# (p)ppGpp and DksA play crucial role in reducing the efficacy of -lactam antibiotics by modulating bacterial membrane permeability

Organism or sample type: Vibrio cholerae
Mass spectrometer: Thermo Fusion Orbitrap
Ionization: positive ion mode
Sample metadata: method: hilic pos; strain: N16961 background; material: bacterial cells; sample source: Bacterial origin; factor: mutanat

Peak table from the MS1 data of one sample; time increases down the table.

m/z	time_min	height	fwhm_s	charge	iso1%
318.803	7.59	7.9e3	20	-	-
384.780	7.59	7.6e3	16	-	-
386.825	7.59	6.1e3	14	-	-
196.870	7.59	5.4e3	21	-	-
315.212	7.59	5.0e3	71	-	-
492.789	7.59	4.9e3	9	-	-
266.866	7.62	4.3e4	21	-	-
200.894	7.62	3.1e4	30	-	-
324.824	7.62	3.0e4	20	-	-
258.853	7.62	2.7e4	25	-	-
316.811	7.62	1.8e4	21	-	-
350.848	7.62	1.4e4	14	-	-
318.808	7.62	1.1e4	25	-	-
111.055	7.62	9.1e3	67	-	-
340.856	7.62	9.0e3	12	-	-
364.843	7.62	8.7e3	27	-	-
268.864	7.62	8.4e3	11	-	-
194.873	7.62	7.9e3	12	-	-
302.842	7.62	7.6e3	25	-	-
406.827	7.62	5.9e3	18	-	-
328.866	7.62	5.8e3	18	-	-
131.118	7.65	3.4e4	57	-	-
180.904	7.65	2.1e4	41	-	-
432.238	7.65	2.0e4	204	-	-
148.657	7.65	1.1e4	21	-	-
260.850	7.65	9.9e3	23	-	-
238.863	7.65	8.0e3	27	-	-
486.781	7.65	7.7e3	23	-	-
570.764	7.65	7.5e3	12	-	-
342.848	7.65	6.0e3	7	-	-
460.757	7.65	5.7e3	30	-	-
506.784	7.65	5.3e3	14	-	-
380.791	7.65	5.2e3	27	-	-
84.081	7.65	5.0e3	41	-	-
508.763	7.65	4.7e3	16	-	-
338.772	7.65	4.4e3	18	-	-
218.860	7.68	1.5e4	41	-	-
334.777	7.68	1.0e4	30	-	-
366.822	7.68	9.8e3	16	-	-
424.781	7.68	7.3e3	23	-	-
242.905	7.68	7.0e3	23	-	-
548.781	7.68	5.8e3	30	-	-
216.171	7.68	5.3e3	28	-	-
388.804	7.68	5.2e3	12	-	-
358.822	7.68	5.1e3	16	-	-
574.805	7.68	4.9e3	20	-	-
96.922	7.71	2.6e4	66	-	-
215.223	7.71	1.8e4	216	-	-
336.775	7.71	1.0e4	23	-	-
322.832	7.71	8.6e3	25	-	-
560.714	7.71	7.5e3	32	-	-
202.892	7.71	5.4e3	30	-	-
562.711	7.71	4.8e3	16	-	-
436.731	7.71	4.5e3	20	-	-
458.713	7.71	4.5e3	12	-	-
340.798	7.74	2.0e4	32	-	-
376.260	7.74	1.7e4	151	-	-
130.159	7.74	1.6e4	60	-	-
300.863	7.74	1.3e4	30	-	-
398.757	7.74	9.2e3	23	-	-
138.066	7.74	9.0e3	108	-	-
399.145	7.74	8.5e3	20	-	-
348.070	7.74	5.9e3	67	-	-
376.775	7.74	5.1e3	27	-	-
236.884	7.74	4.5e3	14	-	-
252.857	7.74	4.5e3	37	-	-
380.817	7.74	4.4e3	39	-	-
162.900	7.77	2.8e4	64	-	-
282.840	7.77	2.2e4	46	-	-
334.782	7.77	1.2e4	27	-	-
234.891	7.77	1.1e4	41	-	-
278.816	7.77	9.7e3	32	-	-
316.837	7.77	9.5e3	51	-	-
400.754	7.77	9.2e3	23	-	-
276.824	7.77	9.0e3	51	-	-
298.871	7.77	7.1e3	25	-	-
502.755	7.77	6.4e3	27	-	-
212.844	7.77	6.0e3	44	-	-
227.175	7.77	5.3e3	21	-	-
115.050	7.77	4.9e3	55	-	-
602.712	7.77	4.7e3	28	-	-
220.857	7.77	4.4e3	27	-	-
276.819	7.80	1.6e4	25	-	-
297.058	7.80	1.0e4	87	-	-
356.830	7.80	7.9e3	23	-	-
416.728	7.80	7.3e3	21	-	-
374.796	7.80	6.1e3	34	-	-
578.685	7.80	5.4e3	34	-	-
170.129	7.80	5.4e3	16	-	-
247.165	7.80	5.4e3	41	-	-
540.729	7.80	4.5e3	16	-	-
318.835	7.80	4.4e3	28	-	-
294.790	7.83	1.3e4	51	-	-
342.796	7.83	1.0e4	28	-	-
141.139	7.83	9.3e3	14	-	-
350.757	7.83	7.2e3	55	-	-
576.688	7.83	5.8e3	28	-	-
526.638	7.83	4.9e3	12	-	-
418.773	7.83	4.9e3	92	-	-
312.795	7.83	4.8e3	27	-	-
494.703	7.83	4.7e3	48	-	-
390.744	7.83	4.7e3	21	-	-
462.755	7.83	4.4e3	12	-	-
332.785	7.85	1.4e4	34	-	-
352.748	7.85	1.2e4	39	-	-
414.731	7.85	7.4e3	30	-	-
358.770	7.85	6.9e3	69	-	-
538.732	7.85	6.1e3	37	-	-
148.060	7.85	5.8e3	90	-	-
410.707	7.85	5.7e3	19	-	-
284.838	7.85	5.5e3	39	-	-
344.735	7.85	5.3e3	39	-	-
354.746	7.85	5.2e3	35	-	-
476.731	7.85	5.0e3	41	-	-
274.827	7.88	2.1e4	51	-	-
356.772	7.88	1.4e4	48	-	-
350.751	7.88	1.3e4	35	-	-
98.919	7.88	1.1e4	41	-	-
564.755	7.88	6.9e3	39	-	-
218.866	7.88	5.5e3	50	-	-
382.796	7.88	4.9e3	48	-	-
370.720	7.91	7.2e3	43	-	-
478.729	7.91	4.8e3	12	-	-
136.062	7.94	4.9e4	193	-	-
284.779	7.94	1.1e4	60	-	-
328.769	7.94	9.4e3	34	-	-
210.847	7.94	6.6e3	55	-	-
390.770	7.94	5.7e3	67	-	-
234.134	7.94	5.7e3	21	-	-
536.687	7.94	5.2e3	19	-	-
228.813	7.94	4.8e3	18	-	-
198.876	7.94	4.5e3	60	-	-
127.123	7.97	1.2e4	44	-	-
270.803	7.97	6.7e3	32	-	-
452.705	7.97	6.2e3	30	-	-
392.767	7.97	6.2e3	62	-	-
163.133	8.00	4.9e4	48	-	-
158.922	8.00	1.2e4	64	-	-
286.777	8.00	9.4e3	96	-	-
254.837	8.00	9.4e3	41	-	-
152.888	8.00	8.3e3	50	-	-
318.816	8.00	7.4e3	50	-	-
408.715	8.00	4.7e3	28	-	-
102.055	8.00	4.4e3	34	-	-
103.075	8.03	5.8e4	48	-	-
74.097	8.03	3.7e4	76	-	-
394.289	8.03	2.2e4	261	-	-
292.793	8.03	1.7e4	50	-	-
276.253	8.03	8.5e3	51	-	-
268.805	8.03	7.7e3	37	-	-
484.254	8.03	6.8e3	152	-	-
530.679	8.03	5.6e3	92	-	-
221.154	8.03	5.3e3	64	-	-
466.682	8.03	4.6e3	30	-	-
332.811	8.06	8.1e3	142	-	-
394.746	8.06	6.3e3	48	-	-
236.831	8.06	5.8e3	207	-	-
330.767	8.06	5.5e3	67	-	-
512.708	8.06	4.8e3	16	-	-
255.232	8.06	4.8e3	55	-	-
260.858	8.06	4.5e3	23	-	-
442.655	8.09	6.9e3	92	-	-
392.749	8.09	6.5e3	51	-	-
552.661	8.09	5.8e3	41	-	-
221.138	8.09	5.4e3	50	-	-
216.868	8.12	1.8e4	188	-	-
348.759	8.12	1.1e4	51	-	-
133.134	8.12	8.7e3	23	-	-
247.094	8.12	5.5e3	30	-	-
518.729	8.12	5.1e3	57	-	-
450.708	8.12	4.9e3	27	-	-
404.699	8.12	4.4e3	34	-	-
196.878	8.15	2.3e4	115	-	-
298.814	8.15	1.5e4	225	-	-
83.061	8.15	9.4e3	99	-	-
433.242	8.15	7.3e3	128	-	-
235.190	8.15	5.8e3	53	-	-
580.729	8.15	5.3e3	62	-	-
592.662	8.15	4.5e3	51	-	-
302.746	8.18	7.3e3	37	-	-
306.243	8.18	6.0e3	177	-	-
227.223	8.18	5.1e3	99	-	-
538.163	8.18	4.9e3	167	-	-
89.107	8.21	3.3e4	156	-	-
234.834	8.21	1.6e4	277	-	-
81.070	8.21	5.6e3	39	-	-
568.635	8.21	5.2e3	37	-	-
274.274	8.21	4.7e3	37	-	-
594.659	8.24	5.6e3	39	-	-
570.680	8.24	5.2e3	12	-	-
288.774	8.24	4.6e3	80	-	-
310.764	8.27	1.5e4	403	-	-
271.131	8.27	1.1e4	209	-	-
556.703	8.27	6.2e3	41	-	-
392.288	8.27	4.8e3	9	-	-
351.330	8.27	4.8e3	163	-	-
470.677	8.27	4.6e3	25	-	-
362.707	8.27	4.5e3	34	-	-
161.128	8.27	4.4e3	7	-	-
226.821	8.30	1.6e4	298	-	-
368.722	8.30	1.3e4	64	-	-
366.725	8.30	1.1e4	46	-	-
430.705	8.30	5.3e3	83	-	-
380.673	8.30	4.7e3	124	-	-
426.681	8.30	4.6e3	46	-	-
360.709	8.33	8.0e3	53	-	-
172.851	8.33	6.4e3	46	-	-
358.712	8.33	6.0e3	66	-	-
274.246	8.33	5.8e3	343	-	-
668.592	8.33	5.0e3	37	-	-
194.118	8.36	3.8e4	449	-	-
231.099	8.36	1.5e4	136	-	-
544.656	8.36	4.8e3	14	-	-
306.787	8.36	4.8e3	14	-	-
116.071	8.39	1.2e4	27	-	-
410.720	8.39	7.8e3	43	-	-
133.097	8.42	8.0e3	14	-	-
468.679	8.42	6.3e3	67	-	-
554.706	8.42	5.8e3	80	-	-
518.585	8.42	4.7e3	23	-	-
269.248	8.42	4.6e3	28	-	-
415.212	8.48	1.2e4	200	-	-
100.076	8.48	9.9e3	23	-	-
466.141	8.48	5.5e3	50	-	-
72.081	8.50	4.8e4	156	-	-
99.092	8.50	1.8e4	16	-	-
207.051	8.50	1.2e4	12	-	-
223.025	8.50	1.1e4	7	-	-
265.009	8.50	1.1e4	9	-	-
112.051	8.50	1.0e4	332	-	-
282.981	8.50	9.2e3	9	-	-
356.913	8.50	8.6e3	12	-	-
129.102	8.50	8.0e3	25	-	-
298.955	8.50	7.3e3	12	-	-
338.942	8.50	6.9e3	12	-	-
372.887	8.50	6.3e3	11	-	-
370.890	8.50	5.7e3	14	-	-
340.939	8.50	5.2e3	11	-	-
112.076	8.50	5.2e3	76	-	-
263.017	8.50	5.0e3	7	-	-
145.134	8.50	4.7e3	20	-	-
84.081	8.53	4.5e4	16	-	-
280.983	8.53	1.9e4	11	-	-
296.957	8.53	1.5e4	12	-	-
115.087	8.53	8.1e3	28	-	-
85.065	8.53	7.0e3	12	-	-
158.096	8.53	6.0e3	406	-	-
414.872	8.53	5.1e3	9	-	-
336.950	8.53	4.6e3	9	-	-
128.071	8.56	2.4e4	14	-	-
354.916	8.56	1.1e4	12	-	-
70.065	8.59	1.2e4	19	-	-
213.075	8.59	1.1e4	18	-	-
263.249	8.59	8.7e3	89	-	-
146.092	8.59	7.1e3	12	-	-
344.743	8.59	6.9e3	145	-	-
129.114	8.59	6.7e3	16	-	-
306.740	8.59	6.3e3	112	-	-
235.057	8.59	5.6e3	11	-	-
331.045	8.59	4.8e3	46	-	-
127.098	8.62	4.1e4	14	-	-
112.087	8.62	1.8e4	14	-	-
346.741	8.62	6.2e3	230	-	-
251.031	8.62	4.9e3	11	-	-
189.160	8.62	4.6e3	11	-	-
466.681	8.62	4.6e3	69	-	-
232.166	8.65	2.0e4	11	-	-
134.081	8.65	4.7e3	83	-	-
145.108	8.68	5.4e3	16	-	-
128.082	8.68	4.4e3	19	-	-
251.205	8.71	8.4e3	35	-	-
195.123	8.71	8.0e3	57	-	-
221.138	8.71	6.0e3	34	-	-
434.313	8.71	6.0e3	112	-	-
308.767	8.74	1.9e4	398	-	-
382.281	8.74	7.1e3	11	-	-
434.747	8.74	6.3e3	110	-	-
124.024	8.74	4.7e3	101	-	-
304.743	8.77	1.0e4	94	-	-
534.703	8.77	5.4e3	21	-	-
355.012	8.77	4.8e3	131	-	-
141.005	8.77	4.5e3	35	-	-
596.703	8.80	5.4e3	119	-	-
482.656	8.83	5.5e3	25	-	-
610.633	8.86	5.1e3	48	-	-
420.673	8.86	5.0e3	204	-	-
372.746	8.89	9.0e3	67	-	-
452.322	8.89	6.7e3	20	-	-
314.845	8.92	5.0e3	41	-	-
566.638	8.92	4.9e3	53	-	-
74.097	8.95	3.6e4	252	-	-
473.265	8.98	5.9e3	222	-	-
288.782	8.98	5.8e3	277	-	-
452.608	8.98	4.9e3	23	-	-
200.184	8.98	4.8e3	32	-	-
544.656	9.04	5.5e3	85	-	-
328.769	9.04	4.6e3	23	-	-
195.122	9.07	7.8e3	50	-	-
289.141	9.07	5.5e3	175	-	-
392.288	9.07	5.4e3	89	-	-
226.159	9.07	5.1e3	85	-	-
320.316	9.07	4.6e3	67	-	-
416.215	9.07	4.4e3	11	-	-
212.852	9.10	2.3e4	282	-	-
290.800	9.10	1.8e4	332	-	-
234.134	9.10	6.1e3	113	-	-
228.818	9.13	1.2e4	294	-	-
306.264	9.13	5.9e3	186	-	-
297.229	9.15	4.3e4	14	1	16
175.133	9.15	1.0e4	113	-	-
460.626	9.15	7.5e3	73	-	-
283.213	9.15	5.7e3	11	-	-
582.612	9.15	5.1e3	23	-	-
684.565	9.15	5.0e3	35	-	-
472.577	9.15	4.4e3	18	-	-
255.232	9.18	5.0e3	41	-	-
608.636	9.18	4.6e3	51	-	-
360.717	9.21	8.2e3	159	-	-
263.249	9.21	8.2e3	23	-	-
611.185	9.21	5.4e3	99	-	-
367.238	9.21	4.9e3	23	-	-
358.712	9.21	4.8e3	7	-	-
392.658	9.24	4.6e3	7	-	-
174.896	9.27	2.0e4	179	-	-
362.714	9.27	6.7e3	181	-	-
454.605	9.27	5.1e3	82	-	-
195.123	9.30	9.2e3	28	-	-
270.811	9.30	8.8e3	62	-	-
112.076	9.30	7.9e3	35	-	-
276.253	9.30	7.7e3	51	-	-
300.812	9.30	5.7e3	152	-	-
520.629	9.30	4.9e3	28	-	-
141.164	9.33	1.9e4	772	-	-
526.432	9.36	4.7e3	51	-	-
144.102	9.39	4.7e3	44	-	-
288.774	9.42	4.5e3	12	-	-
546.653	9.45	6.8e3	60	-	-
222.112	9.48	7.3e3	117	-	-
227.175	9.48	5.5e3	94	-	-
328.769	9.48	4.7e3	21	-	-
418.676	9.48	4.6e3	19	-	-
378.675	9.51	6.1e3	198	-	-
371.101	9.51	5.7e3	21	-	-
125.107	9.51	5.3e3	135	-	-
444.652	9.51	4.9e3	50	-	-
141.005	9.51	4.6e3	20	-	-
534.703	9.54	5.8e3	23	-	-
534.559	9.54	4.7e3	108	-	-
288.225	9.57	5.6e3	19	-	-
234.917	9.57	4.6e3	16	-	-
334.809	9.57	4.5e3	23	-	-
203.085	9.60	1.0e4	21	-	-
116.053	9.60	5.7e3	136	-	-
468.679	9.60	5.2e3	28	-	-
113.071	9.60	5.2e3	82	-	-
137.107	9.63	4.8e3	37	-	-
492.705	9.63	4.6e3	14	-	-
450.721	9.66	6.7e3	89	-	-
432.702	9.66	4.4e3	66	-	-
243.232	9.66	4.4e3	18	-	-
252.863	9.69	4.8e3	186	-	-
494.703	9.69	4.6e3	34	-	-
484.653	9.72	6.5e3	135	-	-
364.342	9.72	5.7e3	18	-	-
115.050	9.72	5.3e3	71	-	-
263.249	9.75	9.2e3	43	-	-
434.313	9.75	4.5e3	53	-	-
175.133	9.78	9.8e3	48	-	-
570.680	9.78	6.7e3	57	-	-
588.651	9.78	4.6e3	35	-	-
484.556	9.78	4.5e3	60	-	-
390.660	9.78	4.4e3	28	-	-
218.860	9.80	5.5e3	43	-	-
334.790	9.83	7.5e3	46	-	-
366.731	9.83	6.9e3	346	-	-
213.185	9.83	5.8e3	76	-	-
384.696	9.86	1.5e4	279	-	-
195.123	9.86	9.3e3	18	-	-
452.718	9.86	4.5e3	27	-	-
94.930	9.89	5.0e4	246	-	-
186.160	9.89	5.9e3	78	-	-
472.577	9.92	4.6e3	46	-	-
215.164	9.92	4.4e3	21	-	-
243.232	9.95	4.7e3	28	-	-
374.744	9.98	6.1e3	261	-	-
456.632	9.98	5.9e3	60	-	-
172.153	10.01	7.9e3	133	-	-
510.677	10.01	5.3e3	154	-	-
235.190	10.01	4.8e3	67	-	-
86.060	10.01	4.7e3	46	-	-
532.562	10.04	5.3e3	50	-	-
286.785	10.07	8.7e3	193	-	-
214.850	10.10	6.1e3	195	-	-
114.066	10.10	4.7e3	119	-	-
242.284	10.13	6.9e3	250	-	-
167.107	10.13	4.9e3	87	-	-
376.683	10.16	9.9e3	247	-	-
90.055	10.16	8.6e3	144	-	-
125.107	10.16	6.3e3	50	-	-
562.627	10.16	5.3e3	163	-	-
